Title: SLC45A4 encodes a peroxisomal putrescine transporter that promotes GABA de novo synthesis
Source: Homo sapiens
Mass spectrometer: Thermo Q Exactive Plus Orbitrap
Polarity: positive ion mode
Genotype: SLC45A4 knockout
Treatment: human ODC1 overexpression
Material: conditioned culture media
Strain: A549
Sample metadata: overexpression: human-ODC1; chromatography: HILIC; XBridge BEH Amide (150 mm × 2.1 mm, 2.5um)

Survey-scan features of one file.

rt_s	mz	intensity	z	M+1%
223	185.021	5.4e4	-	-
223	96.056	4.0e4	-	-
225	103.055	1.4e5	-	-
226	595.914	1.5e5	1	36
226	556.886	6.2e4	-	-
226	600.922	5.8e4	-	-
226	613.944	5.5e4	-	-
226	533.888	4.2e4	-	-
226	207.123	4.1e4	-	-
226	240.028	1.1e5	-	-
226	599.915	7.0e4	-	-
226	350.326	5.1e4	-	-
227	275.110	5.5e4	-	-
228	175.001	3.0e5	-	-
229	201.997	5.6e4	-	-
229	488.395	4.3e4	-	-
229	218.034	4.1e4	-	-
229	202.001	1.1e5	-	-
229	183.062	4.5e4	-	-
230	200.034	8.6e4	-	-
231	159.970	8.2e4	-	-
231	203.995	4.8e4	-	-
231	184.046	4.6e4	-	-
232	239.978	7.7e4	-	-
232	180.978	6.2e4	-	-
232	181.015	7.7e4	-	-
232	140.068	4.7e4	-	-
233	222.005	1.5e5	-	-
234	141.983	9.0e4	-	-
234	216.028	4.0e4	-	-
234	202.994	2.7e5	-	-
234	139.988	2.4e5	-	-
234	157.974	2.0e5	-	-
234	176.997	1.3e5	-	-
234	595.912	1.3e5	-	-
234	586.963	8.0e4	-	-
234	146.980	6.5e4	-	-
234	533.888	5.7e4	-	-
234	242.023	5.1e4	-	-
234	209.138	4.1e4	-	-
